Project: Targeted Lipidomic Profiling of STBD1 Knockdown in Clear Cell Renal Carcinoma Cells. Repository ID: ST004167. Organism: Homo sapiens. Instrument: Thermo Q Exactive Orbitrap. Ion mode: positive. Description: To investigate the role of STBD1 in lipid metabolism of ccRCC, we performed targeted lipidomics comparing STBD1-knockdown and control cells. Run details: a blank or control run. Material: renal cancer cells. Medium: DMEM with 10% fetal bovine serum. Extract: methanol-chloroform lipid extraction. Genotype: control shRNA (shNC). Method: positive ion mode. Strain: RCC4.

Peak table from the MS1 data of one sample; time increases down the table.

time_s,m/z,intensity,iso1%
155,293.295,2.0e4,-
155,340.358,2.0e4,-
157,557.562,1.6e5,38
157,484.367,3.1e4,45
157,404.350,2.4e4,-
158,482.325,2.1e5,27
158,752.564,1.3e5,78
158,825.611,3.2e4,56
158,620.127,3.1e4,-
158,399.308,1.9e4,-
158,639.808,1.7e4,-
160,298.347,1.2e5,22
160,374.363,1.1e5,26
160,496.421,5.9e4,33
160,369.384,5.2e4,-
160,462.354,2.5e4,59
160,668.490,2.5e4,100
160,504.306,2.2e4,-
160,430.390,2.0e4,-
160,898.657,1.9e4,-
162,478.439,6.7e4,33
162,906.671,2.3e4,52
162,605.117,2.2e4,118
163,284.331,1.2e5,21
163,818.621,5.2e4,39
163,862.648,4.1e4,39
163,260.237,3.7e4,-
163,408.395,2.7e4,-
165,282.279,1.3e5,22
165,803.598,3.7e4,83
167,372.348,4.6e4,25
167,876.645,2.9e4,96
167,590.443,2.6e4,-
169,691.530,2.3e5,38
169,353.266,1.6e5,23
169,713.512,1.0e5,44
169,690.533,5.2e4,-
169,686.575,3.6e4,60
169,724.589,3.5e4,-
169,712.515,2.6e4,-
169,714.609,2.5e4,-
169,713.583,2.4e4,-
169,729.487,2.1e4,-
169,473.196,1.7e4,-
170,781.585,1.9e5,84
170,530.406,1.1e5,38
170,415.236,7.4e4,19
170,774.595,6.1e4,48
170,256.227,4.7e4,-
170,639.139,4.4e4,79
170,654.149,3.2e4,-
170,483.225,3.2e4,-
170,278.209,2.9e4,-
170,520.171,2.8e4,-
170,702.847,2.6e4,71
170,391.342,2.5e4,-
170,312.326,2.2e4,-
170,949.691,2.1e4,97
170,957.202,1.8e4,-
170,564.404,1.7e4,-
172,445.400,2.3e5,31
172,417.369,1.4e5,24
172,210.185,8.9e4,-
172,487.447,5.1e4,38
172,459.416,4.9e4,25
172,473.431,3.9e4,-
172,368.316,3.7e4,-
172,398.363,2.8e4,-
172,717.857,2.5e4,-
172,575.766,2.4e4,-
172,264.157,2.3e4,-
172,208.170,2.2e4,-
172,659.156,2.0e4,-
172,793.628,1.9e4,-
173,266.173,4.1e5,15
173,221.175,3.6e5,13
173,430.364,3.5e5,30
173,362.303,2.8e5,22
173,211.169,2.1e5,14
173,271.227,1.9e5,19
173,406.293,1.9e5,21
173,227.212,1.6e5,15
173,226.180,1.3e5,13
173,270.243,9.3e4,19
173,209.154,8.7e4,-
173,501.499,7.9e4,35
173,222.183,7.6e4,-
173,244.191,7.0e4,-
173,730.569,6.9e4,34
173,236.162,6.7e4,-
173,686.542,6.2e4,41
173,220.167,6.0e4,-
173,356.389,5.3e4,-
173,229.180,5.1e4,-
173,334.308,4.8e4,-
173,884.154,4.4e4,-
173,624.464,4.1e4,72
173,444.380,4.1e4,-
173,854.631,4.0e4,139
173,927.678,3.7e4,67
173,386.326,3.1e4,-
173,249.170,3.1e4,-
173,687.838,3.0e4,137
173,206.152,2.6e4,-
173,601.440,2.1e4,-
173,383.400,2.1e4,-
173,422.267,2.0e4,-
173,595.782,1.8e4,-
175,371.101,7.0e4,39
175,237.149,6.7e4,-
175,508.377,4.5e4,31
175,658.487,3.2e4,-
175,413.447,2.7e4,-
175,673.162,2.6e4,-
175,920.616,2.4e4,88
175,702.512,2.4e4,-
175,520.377,2.3e4,-
175,347.316,2.1e4,-
175,498.364,2.0e4,-
175,369.298,1.9e4,-
177,642.516,5.7e4,30
177,832.618,4.6e4,87
177,609.788,3.2e4,82
177,905.665,2.9e4,86
177,751.210,2.0e4,-
177,479.455,1.8e4,-
177,535.401,1.7e4,-
178,284.295,6.4e4,-
180,356.352,1.3e5,26
180,344.262,6.1e4,26
180,340.358,5.2e4,-
180,673.496,3.5e4,61
180,428.410,3.0e4,-
180,653.283,2.7e4,41
180,557.414,1.8e4,-
180,272.222,1.7e4,-
182,411.308,8.0e4,23
182,598.490,3.8e4,-
182,595.448,2.3e4,-
183,510.392,1.4e5,29
183,538.388,2.0e4,-
183,721.860,1.8e4,150
183,670.310,1.7e4,41
185,466.330,2.5e5,26
185,810.605,1.7e5,99
185,877.092,3.6e4,-
185,658.821,3.4e4,-
185,883.653,3.2e4,-
185,488.314,2.5e4,-
185,510.294,2.5e4,-
185,439.321,2.2e4,-
185,691.419,1.9e4,48
185,707.393,1.7e4,-
185,686.463,1.7e4,-
186,595.113,2.8e4,-
186,898.604,2.5e4,101
186,707.185,2.2e4,198
186,956.700,1.9e4,116
186,770.893,1.8e4,-
188,424.282,3.7e5,22
188,417.369,5.8e4,-
188,222.183,5.4e4,-
188,643.811,4.9e4,85
188,227.164,3.7e4,-
188,264.157,1.8e4,-
190,266.173,2.3e5,-
190,244.191,2.3e5,14
190,221.175,2.2e5,-
190,362.303,1.9e5,24
190,431.385,1.8e5,-
190,430.364,1.4e5,-
190,211.169,1.1e5,-
190,298.347,9.1e4,30
190,445.400,8.2e4,37
190,236.162,6.3e4,-
190,227.212,6.0e4,17
190,237.149,5.8e4,-
190,287.222,5.5e4,-
190,294.168,4.9e4,-
190,220.167,4.8e4,-
190,210.185,4.1e4,-
190,629.470,3.6e4,-
190,554.463,3.5e4,34
190,934.687,2.9e4,66
190,249.170,2.5e4,-
190,693.512,1.7e4,-
191,391.342,1.9e5,24
191,226.180,8.2e4,18
191,573.557,6.5e4,37
191,429.298,5.3e4,27
191,854.578,4.9e4,82
191,245.175,3.9e4,-
191,876.590,3.8e4,43
191,408.369,3.5e4,-
191,430.388,2.7e4,-
191,340.321,1.7e4,-
193,468.346,9.4e4,25
193,832.564,5.3e4,78
193,565.762,4.9e4,-
193,861.639,3.9e4,103
193,841.131,3.6e4,-
193,539.350,3.0e4,-
193,580.438,2.7e4,74
193,510.437,2.7e4,-
193,566.431,2.6e4,-
193,756.217,2.6e4,-
193,741.542,2.0e4,77
195,538.445,9.5e4,30
195,629.136,3.5e4,27
195,692.510,2.5e4,170
195,629.804,2.2e4,-
196,935.189,2.6e4,73
198,368.425,4.7e4,25
198,614.460,3.3e4,84
198,741.207,1.8e4,-
198,727.535,1.7e4,-
200,839.626,1.6e5,99
200,529.531,1.6e5,41
200,439.340,6.4e4,26
200,810.551,4.8e4,91
200,912.674,2.9e4,91
200,677.834,2.8e4,123
201,566.097,4.6e4,-
201,562.484,3.3e4,-
201,726.532,2.9e4,87
201,663.827,2.4e4,-
201,310.310,2.4e4,-
201,560.087,2.1e4,94
203,565.365,1.0e5,34
203,663.159,3.2e4,90
203,543.383,1.7e4,-
205,788.538,4.5e4,89
208,328.321,7.2e4,19
208,386.399,5.7e4,27
208,766.525,4.6e4,75
208,711.857,2.7e4,94
210,338.093,4.9e4,-
210,340.394,3.1e4,-
210,890.661,2.8e4,100
210,599.785,2.6e4,94
210,579.435,2.2e4,107
211,457.287,1.6e5,32
211,423.468,1.1e5,32
211,558.408,1.1e5,39
211,479.269,6.7e4,31
211,544.392,5.1e4,25
211,298.311,4.4e4,24
211,454.233,3.6e4,-
211,322.347,3.0e4,-
211,502.345,2.2e4,-
211,963.708,2.1e4,91
211,495.243,1.8e4,-
213,648.483,3.0e4,150
213,697.181,2.7e4,131
215,868.648,1.5e5,92
215,585.110,7.5e4,97
215,744.512,4.1e4,78
215,722.499,2.9e4,89
215,435.395,2.0e4,-
217,586.113,1.8e4,-
218,316.309,3.3e5,42
218,631.612,4.5e4,36
218,633.808,3.7e4,90
218,455.335,2.8e4,27
218,745.880,2.0e4,108
218,409.293,1.8e4,-
220,284.295,3.9e4,20
220,552.403,3.0e4,29
220,628.196,2.7e4,-
220,339.288,2.6e4,-
220,941.695,1.9e4,113
220,731.873,1.8e4,-
223,682.506,3.3e4,108
223,919.682,2.7e4,86
223,588.534,2.2e4,36
223,294.770,1.9e4,-
225,619.133,2.6e4,123
225,700.485,2.1e4,91
227,607.576,2.7e4,41
227,599.116,2.2e4,-
227,731.204,2.1e4,125
227,920.685,1.8e4,-
228,667.831,3.1e4,99
228,605.460,2.3e4,-
230,585.594,6.5e4,38
230,653.155,2.5e4,-
230,653.824,2.0e4,-
232,602.464,7.4e4,45
232,312.326,2.7e4,26
232,747.535,2.3e4,64
232,546.437,1.9e4,-
234,427.340,3.4e4,-
234,716.528,2.3e4,105
234,217.045,1.9e4,-
234,603.351,1.7e4,-
235,651.405,1.1e5,42
235,423.345,6.9e4,23
235,383.352,5.3e4,-
235,673.387,4.9e4,45
235,266.173,2.4e4,-
235,725.522,2.2e4,70
235,598.782,2.2e4,-
235,502.317,2.2e4,29
235,486.868,2.1e4,-
235,365.342,1.9e4,-
235,295.957,1.9e4,-
237,310.311,5.8e4,21
237,653.490,3.3e4,-
237,428.385,2.1e4,-
237,524.453,1.8e4,-
239,897.669,1.2e5,96
239,604.457,8.7e4,108
239,703.509,2.5e4,87
239,429.406,1.8e4,-
239,529.345,1.7e4,-
240,491.444,1.8e4,-
242,681.496,3.4e4,83
242,701.853,2.5e4,136
242,751.221,1.7e4,-
244,659.483,3.4e4,75
244,426.467,3.2e4,33
244,948.702,2.1e4,92
245,436.340,3.9e4,33
245,256.227,3.6e4,-
245,393.370,2.4e4,-
245,288.269,2.2e4,-
245,611.610,2.1e4,-
245,750.552,1.9e4,100
245,677.420,1.7e4,-
247,747.592,1.5e5,46
247,511.256,3.6e4,-
247,746.596,3.1e4,-
247,616.190,2.0e4,-
247,352.246,1.9e4,-
247,481.331,1.8e4,-
247,501.227,1.8e4,-
248,926.689,1.2e5,-
248,443.268,7.4e4,-
248,769.575,6.9e4,48
248,638.478,3.3e4,92
248,559.361,3.1e4,-
248,548.202,2.9e4,-
248,673.171,2.5e4,-
248,769.647,2.4e4,-
248,784.908,2.1e4,-
248,768.578,1.7e4,-
248,372.347,1.7e4,-
250,800.495,3.4e5,54
250,699.375,3.1e5,51
250,744.435,2.7e5,47
250,381.298,1.7e5,23
250,772.464,1.6e5,52
250,758.451,1.1e5,63
250,730.417,8.7e4,51
250,431.228,8.2e4,16
250,637.469,4.6e4,55
250,687.177,3.1e4,122
250,316.870,3.0e4,-
250,272.944,2.0e4,-
250,242.121,1.7e4,-
252,565.302,2.4e5,36
252,500.468,2.4e5,33
252,615.456,4.1e4,59
252,721.869,2.5e4,-
252,735.876,2.4e4,185
252,384.857,1.8e4,-
253,757.428,2.0e5,-
253,743.412,1.6e5,-
253,441.478,7.8e4,38
253,522.450,3.9e4,35
253,358.308,2.6e4,-
253,618.129,2.5e4,108
253,1000.238,2.0e4,63
255,336.326,7.6e4,31
255,507.486,4.7e4,30
256,721.356,3.7e5,54
256,927.191,1.4e5,56
256,623.804,1.3e5,92
256,737.330,9.7e4,58
256,529.531,4.2e4,43
256,624.807,3.9e4,-
256,672.502,3.0e4,122
256,658.161,2.4e4,-
258,391.284,4.1e5,29
258,279.159,9.0e4,19
258,593.443,4.9e4,59
258,367.336,4.9e4,-
258,450.358,2.9e4,-
260,429.240,2.8e5,31
260,454.293,6.5e4,26
260,436.341,3.7e4,-
260,492.405,2.6e4,-
261,803.544,9.2e4,55
261,571.430,3.8e4,68
261,478.389,1.9e4,-
261,978.225,1.8e4,-
263,401.342,1.7e4,-
264,312.326,1.0e5,26
264,726.542,2.7e4,-
264,706.525,2.6e4,107
